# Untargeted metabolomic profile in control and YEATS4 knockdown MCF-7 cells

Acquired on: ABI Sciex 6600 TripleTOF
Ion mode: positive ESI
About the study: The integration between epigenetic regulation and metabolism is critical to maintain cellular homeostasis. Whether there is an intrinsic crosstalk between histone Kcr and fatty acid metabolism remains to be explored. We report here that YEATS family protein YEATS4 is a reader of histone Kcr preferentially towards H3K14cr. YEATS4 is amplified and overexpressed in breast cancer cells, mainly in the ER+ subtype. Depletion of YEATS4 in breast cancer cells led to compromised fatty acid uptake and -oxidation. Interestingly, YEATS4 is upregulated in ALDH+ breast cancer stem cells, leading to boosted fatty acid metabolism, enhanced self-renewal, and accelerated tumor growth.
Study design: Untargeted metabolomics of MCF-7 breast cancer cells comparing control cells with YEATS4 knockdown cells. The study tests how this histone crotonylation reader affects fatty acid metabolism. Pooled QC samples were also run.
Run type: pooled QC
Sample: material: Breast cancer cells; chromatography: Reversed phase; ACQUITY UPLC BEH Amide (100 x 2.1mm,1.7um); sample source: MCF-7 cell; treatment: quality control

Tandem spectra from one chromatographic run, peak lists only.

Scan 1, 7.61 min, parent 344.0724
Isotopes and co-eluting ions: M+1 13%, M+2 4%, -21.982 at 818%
215.0247:100 170.0458:66 152.0364:43 344.0766:29 98.9848:14 197.0135:10 124.0375:7 327.0914:7 169.0156:5 240.0536:5 246.0481:5 284.0383:5 89.0647:4 175.0001:4 298.0656:4 326.0577:4 84.0458:3 86.0951:3 88.0372:3 104.1053:3 133.0920:3 172.1193:3 184.0797:3 198.0446:3 134.9091:1 142.8968:1 176.1342:1 179.0314:1 179.9125:1 203.1580:1 208.2474:1 220.0282:1 221.9000:1 222.9627:1 233.0398:1 238.2541:1

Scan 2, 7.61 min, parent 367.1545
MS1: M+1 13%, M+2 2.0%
184.0797:100 104.1096:16 86.0977:4 125.0035:2

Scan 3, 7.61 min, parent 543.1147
184.0797:100 104.1082:10 222.0320:8 125.0051:3 86.0977:2

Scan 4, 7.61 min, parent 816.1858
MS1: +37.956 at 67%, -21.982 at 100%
367.1490:100 816.1794:49 104.1096:29 184.0797:29 389.1520:29 428.0544:29 469.1082:29 799.2207:29 70.0680:19 222.0466:19 303.2243:19 315.1097:19 526.0264:19 552.5513:19 666.3972:19 718.1296:19 220.2388:10 222.8116:10 266.1208:10 275.2537:10 281.3446:10 284.1046:10 303.7188:10 308.1780:10 309.1360:10 313.8437:10 392.8118:10 396.0746:10 410.0461:10 414.3860:10 415.7718:10 420.7326:10 430.2701:10 433.4037:10 445.6781:10 451.5152:10

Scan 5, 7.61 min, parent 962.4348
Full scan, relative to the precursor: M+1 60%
962.4346:100 435.2254:7 528.2109:7 800.3694:5 864.1943:5 122.1415:4 184.0759:4 184.9120:4 215.1071:4 315.1945:4 328.6717:4 366.1613:4 367.1597:4 392.7115:4 543.1141:4 958.2058:4 168.0759:2 169.1929:2 173.8976:2 187.9534:2 197.9397:2 202.8476:2 204.0945:2 208.8278:2 211.2107:2 215.7548:2 222.7760:2 322.0580:2 323.8436:2 325.9486:2 332.0307:2 340.1592:2 488.3315:2 505.1922:2 508.3972:2 516.5065:2

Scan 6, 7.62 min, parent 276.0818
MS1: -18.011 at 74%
84.0497:100 136.9359:100 138.0218:80 85.0304:60 194.0461:60 102.0620:40 118.9231:40 128.0386:40 152.0434:40 156.0411:40 170.0605:40 212.0674:40 216.9165:40 47.0204:20 56.0504:20 57.0332:20 61.9291:20 65.9289:20 70.0633:20 73.0975:20 79.0724:20 104.0694:20 114.0588:20 115.8444:20 129.1031:20 130.0678:20 137.8452:20 148.1129:20 149.0980:20 158.8290:20 161.0150:20 166.0614:20 167.1099:20 174.1293:20 176.0018:20 180.0238:20

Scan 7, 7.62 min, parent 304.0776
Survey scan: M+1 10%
184.0797:100 86.0977:36 146.9862:33 206.0608:21 194.0500:18 125.0020:13 84.0471:13 212.0612:9 166.0524:9 60.0839:7 176.0372:3 138.0218:3 98.9875:3 85.0317:3 156.0376:2 209.0106:2 102.0606:2 104.1110:2 56.0535:1 71.0750:1 129.0232:1 130.0501:1 162.9539:1

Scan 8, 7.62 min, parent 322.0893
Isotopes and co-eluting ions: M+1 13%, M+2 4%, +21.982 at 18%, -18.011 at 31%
194.0520:100 212.0633:99 84.0471:60 102.0578:22 130.0517:22 156.0341:21 166.0542:17 85.0291:16 240.0602:14 222.0466:14 176.0391:10 184.0664:10 56.0525:7 138.0235:7 174.0459:7 180.0332:6 129.0217:6 198.0465:3 152.0416:3 258.0713:3 128.0370:3 226.0434:3 204.0383:2 111.0131:1 150.0639:1 230.0694:1 68.9992:1

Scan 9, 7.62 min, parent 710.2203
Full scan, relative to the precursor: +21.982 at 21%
389.1409:100 194.0520:51 212.0612:29 84.0484:18 130.0533:8 102.0578:7 104.1096:7 206.0588:7 222.0466:7 240.0645:7 85.0304:6 156.0341:6 166.0578:6 128.0370:4 129.0217:4 176.0391:4 184.0759:4 56.0525:3 138.0202:3 174.0421:3 178.9299:3 180.0388:3 198.0525:3 226.0392:3 258.0668:3 367.1463:3 624.8054:3 182.0850:1 182.8899:1 184.9559:1 189.2001:1 230.0460:1 251.9223:1 261.1373:1 274.2590:1 283.1058:1

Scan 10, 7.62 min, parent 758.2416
758.2491:100 389.1326:75 503.1253:75 184.0816:60 281.0641:45 120.0830:30 203.9781:30 341.0411:30 367.1651:30 495.3161:30 681.5381:30 189.0243:15 206.0648:15 218.1685:15 221.0843:15 223.0404:15 227.0693:15 244.0395:15 256.2503:15 299.0685:15 308.0892:15 314.8827:15 340.2344:15 355.0940:15 355.3006:15 369.1498:15 377.3985:15 389.3488:15 410.2368:15 415.0500:15 417.1284:15 429.1222:15 444.3618:15 590.1396:15 599.2387:15 603.0048:15

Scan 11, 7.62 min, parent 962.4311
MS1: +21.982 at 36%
528.2335:100 435.2342:80 800.3813:60 70.0656:40 184.0797:40 204.0925:40 367.1624:40 641.1617:40 929.6659:40 180.1916:20 180.9678:20 197.0609:20 215.0968:20 232.1418:20 242.9211:20 249.9743:20 253.7525:20 257.9697:20 264.7424:20 328.9877:20 435.0847:20 441.2123:20 479.4591:20 497.1224:20 598.3652:20 611.5660:20 622.3068:20 638.3074:20 660.3631:20 664.3272:20 670.9471:20 708.7639:20 709.5535:20 840.4512:20 845.3882:20 845.9645:20

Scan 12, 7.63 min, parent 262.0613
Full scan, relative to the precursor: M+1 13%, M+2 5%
184.9729:100 86.0989:43 158.9563:8 202.9875:6 71.0749:5 60.0817:5 166.9607:4 244.0524:3 262.0620:3 140.9462:1

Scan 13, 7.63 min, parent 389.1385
206.0626:100 146.9877:35 86.0989:28 152.0570:27 104.1080:26 184.9748:24 225.1312:16 122.0715:11 158.9581:8 128.0734:7 202.9795:6 268.0520:5 389.1432:5 71.0737:4 84.0843:4 129.0614:4 166.9607:4 273.1658:4 371.1339:4 81.0351:3 130.0884:3 255.1443:3 60.0849:2 110.0599:2 111.0514:2 112.0548:2 147.1172:2 166.0703:2 180.1065:2 184.0833:2 220.0780:2 244.0568:2 262.0666:2 287.8760:2 291.1616:2 293.0639:2

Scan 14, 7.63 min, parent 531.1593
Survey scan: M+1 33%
184.0795:100 86.0989:2

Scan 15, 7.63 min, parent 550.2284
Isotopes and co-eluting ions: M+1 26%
367.1539:100 104.1080:39 184.0776:31 177.0397:6 421.0982:5 231.0464:3 243.0523:3 475.1262:3 245.0634:2 287.1801:2 306.0915:1

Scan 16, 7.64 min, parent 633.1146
184.0795:100 367.1592:14 572.1293:11 286.0381:7 104.1109:4 75.0605:3 86.0989:3 125.0018:3 206.0565:3 207.0745:3 309.0269:3 443.0793:3 509.0938:3 530.8232:3 535.1448:3 152.1905:1 162.8712:1 166.9861:1 171.9421:1 182.9486:1 186.0851:1 190.9728:1 204.9324:1 213.8678:1 214.8101:1 340.8668:1 346.6513:1 353.0520:1 353.8367:1 358.6511:1 361.2989:1 443.6978:1 446.5205:1 450.1509:1 544.1358:1 544.8704:1

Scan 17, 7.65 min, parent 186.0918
86.0977:100 127.0070:95 100.9901:58 71.0738:31 60.0817:18 88.1044:14 98.9861:10 45.0354:10 126.0080:9 104.1096:8 125.0035:6 168.0741:5 56.0504:5 106.1152:4 47.0387:3 82.9811:3 73.0818:3 46.0378:2 72.0761:2 58.0652:2 44.0506:2 80.9757:2 70.0680:1 166.0686:1 61.0859:1 87.1021:1 99.9898:1

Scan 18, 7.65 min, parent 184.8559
87.1021:100 125.0035:56 98.9875:53 126.0064:33 72.0773:18 45.0345:7 61.0859:7 105.1129:6 71.0738:5 60.0817:5 46.0378:4 167.0699:4 80.9757:3 86.0990:3 57.0533:2 99.9926:1 59.0697:1

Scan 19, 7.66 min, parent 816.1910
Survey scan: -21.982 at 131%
87.1008:100 98.9875:85 367.1543:70 125.0051:56 816.1792:30 126.0080:28 72.0773:23 469.1020:22 389.1408:15 184.0892:14 105.1143:12 60.0807:7 167.0735:7 71.0738:5 86.1003:5 104.1139:5 120.0830:5 185.0840:5 368.1540:5 718.2462:5 70.0668:3 206.0588:3 226.8152:3 271.1421:3 381.3264:3 383.2554:3 408.7550:3 429.2211:3 467.6664:3 487.9030:3 492.1058:3 568.6862:3 623.9520:3 643.2487:3 645.8961:3 650.2000:3

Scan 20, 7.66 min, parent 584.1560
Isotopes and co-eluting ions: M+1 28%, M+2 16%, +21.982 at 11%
455.1056:100 509.1165:90 584.1561:81 305.0378:74 380.0732:52 211.0269:45 231.0509:32 235.0263:30 277.0565:22 355.0886:18 434.0796:16 177.0417:13 279.0766:12 265.0397:11 437.1007:9 170.0512:9 204.0403:9 406.0969:8 227.0692:8 362.0636:8 352.0760:7 446.0934:7 261.0622:6 566.1552:6 280.0494:5 567.1287:5 245.0878:4 409.1017:4 205.0171:4 334.0695:4 491.1148:3 464.1081:3 521.1223:3 333.0864:3 484.1416:3 388.0797:3

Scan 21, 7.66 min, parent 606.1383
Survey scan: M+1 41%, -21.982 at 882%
606.1387:100 477.0862:33 506.1117:13 455.1116:12 377.0763:10 509.1197:7 584.1561:7 184.0777:6 588.1302:6 204.0965:4 211.0289:4 235.0328:4 277.0425:4 305.0476:4 333.0300:4 380.0760:4 70.0668:3 152.0606:3 170.0494:3 231.0403:3 279.0649:3 308.1088:3 335.1544:3 347.9847:3 352.0865:3 361.0401:3 362.0663:3 367.1623:3 420.0725:3 421.6900:3 430.0075:3 444.0417:3 481.1282:3 531.1086:3 549.1043:3 566.1385:3

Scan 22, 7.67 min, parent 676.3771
240.1015:100 60.0458:80 184.0777:80 329.1609:80 606.1422:80 101.0776:60 102.0591:60 129.0663:60 130.0485:60 136.0853:60 646.3461:60 86.1003:40 200.1126:40 258.1073:40 333.0300:40 367.1569:40 370.9962:40 477.0862:40 509.3068:40 649.3329:40 652.0108:40 652.1974:40 652.5169:40 670.4118:40 673.7126:40 172.9980:20 181.0774:20 183.0780:20 329.3853:20 345.0756:20 405.0893:20 406.1819:20 407.2164:20 408.0023:20 415.9493:20 487.0527:20

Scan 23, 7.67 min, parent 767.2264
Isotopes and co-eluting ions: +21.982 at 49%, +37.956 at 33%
184.0777:100 125.0003:2 86.0990:2 679.3639:2 98.9833:1 185.0897:1 347.1306:1 492.7950:1 645.0962:1 658.3636:1 723.3586:1 760.2277:1 760.4136:1

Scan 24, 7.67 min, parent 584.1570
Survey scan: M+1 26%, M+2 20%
455.1026:100 509.1165:98 305.0378:84 584.1595:63 380.0732:47 231.0509:33 211.0269:27 235.0306:26 277.0589:23 434.0826:17 355.0886:15 279.0766:9 437.0978:9 352.0760:9 177.0380:9 406.0884:9 362.0663:8 227.0735:7 204.0383:7 170.0494:7 566.1552:7 265.0397:7 446.0845:5 491.1086:5 130.0533:5 280.0471:4 409.1045:4 245.0834:4 261.0622:4 205.0171:3 333.0813:3 464.0990:3 334.0669:3 484.1385:3 340.0788:2 567.1187:2

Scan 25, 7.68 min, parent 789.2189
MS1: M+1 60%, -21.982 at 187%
789.2081:100 206.0628:47 184.0796:38 455.1116:12 509.1292:12 584.1663:10 380.0869:8 70.0656:6 305.0452:6 367.1623:6 86.1003:5 211.0269:5 231.0488:5 277.0635:5 434.0855:5 593.0722:5 606.1387:5 667.2933:5 772.3850:5 104.1110:3 116.9527:3 142.9690:3 177.0361:3 234.8884:3 235.0220:3 265.0465:3 285.8886:3 312.9056:3 318.1304:3 320.2093:3 376.1844:3 392.3104:3 437.0831:3 440.4597:3 483.4368:3 565.4332:3

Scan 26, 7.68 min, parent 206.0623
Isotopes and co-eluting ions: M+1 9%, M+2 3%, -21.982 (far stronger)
86.0990:100 71.0750:35 146.9913:12 104.1081:6 56.0504:4 70.0668:3 43.0425:2 83.0003:2 111.0042:2 124.0312:2 150.0725:2 206.0628:2 45.0411:1 55.0459:1 57.0724:1 60.0807:1 68.1021:1 74.0401:1 84.0819:1 88.0227:1 93.0366:1 98.9833:1 105.9560:1 116.8494:1 125.8361:1 126.9706:1 156.1043:1 156.8902:1 166.9482:1 179.1611:1 189.0552:1

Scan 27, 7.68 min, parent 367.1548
184.0797:100 104.1096:15 86.0990:4 125.0035:2

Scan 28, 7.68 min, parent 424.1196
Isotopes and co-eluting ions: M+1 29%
184.0816:100 259.0498:71 192.0369:59 214.0243:31 104.1096:16 260.0302:14 349.0868:11 277.0566:10 156.0148:10 241.0388:9 174.0273:7 295.0694:7 232.0368:6 231.0510:5 86.0977:5 84.0471:4 130.0549:4 162.0259:4 186.0297:3 125.0035:3 190.0245:3 297.0668:3 278.0446:3 213.0365:2 114.0018:2 175.0094:2 128.0195:2 331.0710:2 144.0145:2 407.0889:1 343.0815:1 361.0856:1 140.0219:1 303.0799:1

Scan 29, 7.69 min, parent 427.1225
244.0483:100 350.0354:16 368.0462:15 86.0990:11 409.1160:8 427.1216:6 72.0833:4 104.1110:3 184.9770:2 259.0430:2 198.0960:1 192.0369:1 338.0294:1 214.0263:1 231.0467:1

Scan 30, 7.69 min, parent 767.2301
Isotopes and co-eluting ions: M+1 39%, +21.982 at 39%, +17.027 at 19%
184.0797:100 244.0505:31 368.0462:10 350.0301:6 409.1018:6 427.1245:6 86.0964:5 104.1081:3 198.0900:3 367.1570:3 389.1353:3 679.3568:3 695.9404:3 723.3853:3 734.4227:3 70.0703:2 146.0539:2 152.8676:2 170.8512:2 194.0324:2 217.1380:2 256.1626:2 298.0632:2 335.1416:2 338.0397:2 375.4081:2 388.8221:2 391.3480:2 498.6527:2 519.9200:2 521.6647:2 548.4658:2 557.9359:2 559.6635:2 627.0310:2 632.0947:2
